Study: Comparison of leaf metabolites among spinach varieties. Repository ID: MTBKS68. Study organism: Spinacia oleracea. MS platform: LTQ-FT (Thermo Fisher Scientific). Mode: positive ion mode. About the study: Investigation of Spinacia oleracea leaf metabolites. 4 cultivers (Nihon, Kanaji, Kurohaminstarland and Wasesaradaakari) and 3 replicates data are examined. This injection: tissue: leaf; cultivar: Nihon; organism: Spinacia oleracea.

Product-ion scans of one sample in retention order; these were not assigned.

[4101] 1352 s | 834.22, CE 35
strong (>30%): 333.07 339.01 494.99
medium (5-30%): 317.11 318.03 334.06 339.99 375.07 671.23 696.05 793.78 802.25 814.60 815.86
weak (<5%): 477.16 496.01 500.98 681.58

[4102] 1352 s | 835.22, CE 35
strong (>30%): 682.44 696.42 739.34 752.96 794.18 802.77 803.42
medium (5-30%): 291.19 319.07 333.16 333.90 393.02 659.16 704.50 780.70 785.29 809.34 818.51

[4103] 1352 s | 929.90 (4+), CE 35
strong (>30%): 876.20 883.48 891.38 894.60 898.08 901.17 902.34 905.81 1086.64 1104.69 1106.77 1116.34 1124.44 1156.30 1173.24 1185.26 1190.88 1202.87

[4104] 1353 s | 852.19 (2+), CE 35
strong (>30%): 686.08
medium (5-30%): 520.08 668.23 871.03 1202.79
weak (<5%): 339.08 436.13 502.19 686.74 1364.89

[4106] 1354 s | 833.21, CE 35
strong (>30%): 333.11 339.19 374.79 490.84 536.36 592.12 641.48 670.78 671.55 746.04 801.30 815.71
medium (5-30%): 338.47 459.49 712.11 805.82 814.75 817.33

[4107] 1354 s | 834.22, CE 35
strong (>30%): 333.08 334.19 339.08 340.17
medium (5-30%): 318.07 374.96 477.18 495.16 496.18 671.34 672.33 695.75 738.64 752.25 794.17 802.41 815.22 816.25

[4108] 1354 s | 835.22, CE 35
strong (>30%): 682.17 753.07 794.75 803.22
medium (5-30%): 333.13 339.10 419.10 424.93 455.20 535.42 654.87 673.62 696.36 738.90 744.22 800.12 802.48 809.83

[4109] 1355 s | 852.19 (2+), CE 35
strong (>30%): 686.11
medium (5-30%): 520.16 668.13 870.97 1202.82
weak (<5%): 339.08 436.07 502.21

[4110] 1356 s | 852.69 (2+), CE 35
strong (>30%): 686.27
medium (5-30%): 520.13 731.31 1202.74
weak (<5%): 339.02 436.40 502.29 520.85 668.10 870.97 1203.83

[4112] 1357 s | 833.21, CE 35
strong (>30%): 333.13 339.11
medium (5-30%): 289.12 318.04 375.02 476.82 495.04 551.08 553.99 669.43 670.35 712.41 789.12 793.49 800.00 800.81 810.74 815.00

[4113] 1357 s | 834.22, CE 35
strong (>30%): 333.02 334.12 695.78 752.51 793.56 802.45 816.60
medium (5-30%): 317.12 339.13 493.73 534.48 611.06 671.27 681.79 712.52 738.42 797.49 821.09

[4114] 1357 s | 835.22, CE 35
strong (>30%): 696.17 794.46 802.84 803.57
medium (5-30%): 333.12 472.44 487.65 548.42 553.63 574.95 578.05 682.70 684.20 696.90 726.51 752.24 752.98 822.80

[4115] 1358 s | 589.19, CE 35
strong (>30%): 311.15 323.21 559.02
medium (5-30%): 335.15 341.03 347.02 377.19 401.09 419.15 505.19 523.17 541.01 571.04
weak (<5%): 241.28 291.16 325.31 365.07 417.08

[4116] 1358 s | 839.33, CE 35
strong (>30%): 677.35 779.29 807.30 821.04
medium (5-30%): 251.02 333.18 641.18 659.16 663.21 670.30 671.85 709.12 719.47 765.94 770.39 780.31 797.13 803.24

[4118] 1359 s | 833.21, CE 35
strong (>30%): 333.16 470.03 495.09 670.38 789.44 796.84
medium (5-30%): 339.08 504.90 583.60 592.31 601.10 648.13 671.32 688.36 700.28 801.25 804.90 818.09

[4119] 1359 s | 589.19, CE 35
strong (>30%): 311.16 323.21 559.10
medium (5-30%): 291.27 325.19 335.12 347.19 365.18 401.16 417.17 419.13 505.18 523.12 541.13
weak (<5%): 279.13 333.22 377.08 571.28

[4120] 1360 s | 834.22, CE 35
strong (>30%): 752.45 802.39
medium (5-30%): 318.18 340.11 495.09 695.73 728.44 734.46 738.30 758.73 778.86 784.66 786.21 790.44 793.91 815.99 818.56 820.85

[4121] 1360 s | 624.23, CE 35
strong (>30%): 559.13 588.79
medium (5-30%): 311.06 323.13 523.05 541.23 558.47
weak (<5%): 325.14 335.24 401.14 504.99

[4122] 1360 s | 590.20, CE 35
strong (>30%): 324.11 558.99 560.13
medium (5-30%): 311.05 312.19 323.12 326.17 332.95 335.12 336.16 348.24 402.21 420.23 506.11 523.25 524.08 541.13 542.19

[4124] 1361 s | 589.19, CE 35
strong (>30%): 311.04 323.22 559.08
medium (5-30%): 291.17 335.12 347.14 365.19 401.14 419.19 505.12 522.98 541.07
weak (<5%): 229.19 341.26 353.17 377.16 417.00 435.17

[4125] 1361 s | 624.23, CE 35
strong (>30%): 559.12 588.91
medium (5-30%): 311.27 323.23 523.10 541.07 558.46 588.21
weak (<5%): 335.17 341.15 353.15 377.03 401.19 419.13 505.13

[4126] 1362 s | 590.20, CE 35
strong (>30%): 559.99
medium (5-30%): 292.05 311.30 312.12 323.05 324.08 336.25 348.05 378.10 402.12 418.12 506.26 524.09 542.14
weak (<5%): 290.97 325.03 366.17 572.17

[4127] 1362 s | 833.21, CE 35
strong (>30%): 333.10 339.19 558.30 587.35 758.72 759.34 800.96 814.08 815.82
medium (5-30%): 259.05 400.14 620.53 639.17 671.25 709.34 772.59 778.28 810.04

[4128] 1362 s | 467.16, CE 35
strong (>30%): 224.96 305.18 345.15 387.04 435.22 449.19 458.50
medium (5-30%): 165.30 205.31 273.05 288.56 291.67 363.22 385.79 418.39 423.21 425.08 431.32

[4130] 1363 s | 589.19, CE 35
strong (>30%): 311.16 323.14 559.10
medium (5-30%): 291.12 335.14 347.12 365.12 377.18 401.25 417.14 419.27 505.16 523.09 541.14
weak (<5%): 229.19 279.23 325.19 353.09

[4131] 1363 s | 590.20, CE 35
strong (>30%): 324.17 542.04 560.04
medium (5-30%): 311.19 312.17 323.27 336.25 348.09 402.04 420.04 506.10 523.56 524.34 572.20
weak (<5%): 230.30 326.20 360.17 554.11

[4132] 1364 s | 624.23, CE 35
strong (>30%): 558.98 588.76
medium (5-30%): 311.18 323.16 523.04 541.16
weak (<5%): 325.06 335.19 341.14 365.08 419.13 505.00

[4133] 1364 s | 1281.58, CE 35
strong (>30%): 441.44 844.49

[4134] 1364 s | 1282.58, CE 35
strong (>30%): 1010.60 1108.44 1151.39 1240.15
medium (5-30%): 809.56

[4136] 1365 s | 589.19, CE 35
strong (>30%): 311.18 323.14 523.05 559.09
medium (5-30%): 335.16 347.25 377.16 401.06 417.20 419.15 505.05 541.16
weak (<5%): 291.12 325.01 353.17 365.08 383.03 435.06

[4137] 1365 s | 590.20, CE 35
strong (>30%): 542.02 560.02
medium (5-30%): 311.13 312.10 322.57 323.25 324.19 336.13 348.31 366.06 402.19 420.07 506.23 523.86 536.18 572.24
weak (<5%): 292.15 326.25

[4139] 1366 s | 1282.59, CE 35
strong (>30%): 824.49 1235.67 1261.60 1265.18
medium (5-30%): 816.76

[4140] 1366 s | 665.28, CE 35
strong (>30%): 464.20 621.16 647.17
medium (5-30%): 299.16 315.15 401.10 490.12 507.99 585.24 603.11 629.18
weak (<5%): 611.16

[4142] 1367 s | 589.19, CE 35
strong (>30%): 311.15 323.25 559.06
medium (5-30%): 291.25 335.17 347.23 365.16 401.15 419.16 505.11 522.99 541.18
weak (<5%): 229.17 279.16 341.03 353.24 377.19 417.08

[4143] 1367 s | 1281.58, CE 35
strong (>30%): 1107.05

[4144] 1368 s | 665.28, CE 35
strong (>30%): 464.19 621.17 647.21
medium (5-30%): 315.18 490.21 508.04 585.16 603.17 629.13
weak (<5%): 299.25 401.19 561.23 611.17

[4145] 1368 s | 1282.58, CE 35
strong (>30%): 717.04

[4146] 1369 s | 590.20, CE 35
strong (>30%): 560.13
medium (5-30%): 310.97 312.26 323.18 324.21 336.37 348.28 378.19 420.27 505.99 523.97 541.48 542.13 559.14 572.26
weak (<5%): 340.70 402.20 418.15

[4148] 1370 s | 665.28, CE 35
strong (>30%): 464.15 621.26 647.11
medium (5-30%): 299.13 315.25 401.16 490.17 508.13 585.10 603.22 629.14
weak (<5%): 561.34 611.19

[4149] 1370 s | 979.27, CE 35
strong (>30%): 479.20 740.45 857.85 861.10 863.09 935.87 939.43 941.29 947.31
medium (5-30%): 305.16 453.19 803.00 961.19

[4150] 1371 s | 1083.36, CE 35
strong (>30%): 629.08 861.43 890.55 1013.20 1065.38
medium (5-30%): 647.41 754.06

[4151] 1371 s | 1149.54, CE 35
strong (>30%): 390.41 929.42 1043.47
medium (5-30%): 508.98 986.48 987.14

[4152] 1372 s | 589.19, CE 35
strong (>30%): 311.13 323.18 559.08
medium (5-30%): 291.27 315.20 335.18 365.14 377.00 382.92 401.18 419.51 434.91 442.22 505.00 523.18 541.15 557.28 571.06

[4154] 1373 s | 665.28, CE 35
strong (>30%): 464.17 621.26 647.22
medium (5-30%): 315.22 490.21 508.15 585.17 603.15 629.25
weak (<5%): 299.17 401.19 482.23 561.17 611.15

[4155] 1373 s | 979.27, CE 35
strong (>30%): 823.04 846.72 904.86 918.45 935.31 950.46 961.03
medium (5-30%): 444.90 453.27 731.74 798.93 814.31 817.39 891.40 898.41 909.74

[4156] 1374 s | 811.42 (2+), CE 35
strong (>30%): 680.15 736.75 737.44
medium (5-30%): 666.15 666.91 680.99 722.83 723.55 727.98 788.58 793.69 995.44 1066.45 1164.52 1165.47 1166.53 1222.63
weak (<5%): 994.41

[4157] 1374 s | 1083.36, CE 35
strong (>30%): 647.85 798.55 927.88 1039.01 1051.41 1054.49
medium (5-30%): 443.03 565.21 664.36 815.52 866.72 892.26 921.01 965.70 981.20 983.45 1012.73 1055.14

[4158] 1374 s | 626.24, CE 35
strong (>30%): 219.14 591.08 608.40
medium (5-30%): 382.18 392.71 396.19 413.20 414.26 456.59 463.66 467.00 538.11 578.69 589.59 590.43 594.52 607.35 609.31

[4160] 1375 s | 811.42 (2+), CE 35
strong (>30%): 680.22 736.88
medium (5-30%): 666.16 680.97 722.83 788.25 789.02 793.36 1066.49 1164.55 1165.49 1222.51
weak (<5%): 666.96 723.54 728.13 737.94 995.46 1166.50

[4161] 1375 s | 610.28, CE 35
strong (>30%): 397.22 398.25 448.17 449.22 578.25
medium (5-30%): 195.10 196.19 236.20 365.31 366.21 368.17 369.26 436.16 437.24 577.22 592.23
weak (<5%): 337.16 593.20

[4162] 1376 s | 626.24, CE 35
strong (>30%): 219.18 608.16
medium (5-30%): 189.21 381.06 382.19 396.20 413.28 414.36 415.55 450.11 450.83 452.61 467.21 590.15 591.00 594.21 605.19 608.85

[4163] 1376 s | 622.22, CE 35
strong (>30%): 374.03
medium (5-30%): 177.15 604.12
weak (<5%): 181.30 586.07 596.33

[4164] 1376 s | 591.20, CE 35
strong (>30%): 289.11 355.27 393.31 415.37 422.42 427.19 432.48 435.06 501.35 504.16 510.19 536.72 543.38 553.70 555.17 570.85 572.91 574.50

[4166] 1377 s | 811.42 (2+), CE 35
strong (>30%): 680.25 736.78 737.43
medium (5-30%): 666.45 681.00 722.82 723.48 788.47 793.69 995.25 1066.50 1164.51 1165.51 1166.59 1222.45
weak (<5%): 728.42 794.53 1221.52

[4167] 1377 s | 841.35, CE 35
strong (>30%): 647.15 679.17 809.14
medium (5-30%): 464.23 490.11 522.17 629.19 652.10 773.22
weak (<5%): 315.15 508.05 526.13 611.26 643.23 660.90 684.18 791.21 823.39

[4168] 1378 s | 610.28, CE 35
strong (>30%): 397.22 398.22 448.23 449.19 578.23
medium (5-30%): 195.16 196.18 236.20 365.25 366.22 368.22 369.21 436.23 437.26 577.22 592.18
weak (<5%): 174.15 237.21

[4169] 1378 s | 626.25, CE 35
strong (>30%): 608.22
medium (5-30%): 219.18 381.10 382.21 396.22 413.28 414.21 466.96 471.84 492.73 493.56 536.41 590.78 594.38 608.85 609.54
weak (<5%): 371.19 438.54

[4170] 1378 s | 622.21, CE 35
strong (>30%): 374.10
medium (5-30%): 177.17 604.34
weak (<5%): 175.10 384.15 411.41 436.81 453.88 456.65 460.23 465.06 482.18 540.64 586.48 591.13

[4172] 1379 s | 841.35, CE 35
strong (>30%): 647.18 679.11
medium (5-30%): 464.27 490.12 522.16 643.03 652.08 773.20 809.14
weak (<5%): 337.16 401.24 507.89 603.10 611.25 629.12 661.25 684.31 791.07

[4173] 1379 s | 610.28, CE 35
strong (>30%): 397.35 398.26 448.27 449.21 578.33
medium (5-30%): 195.19 196.23 236.22 365.22 366.26 369.21 436.15 437.24
weak (<5%): 237.21 368.14 435.27 577.41 592.35
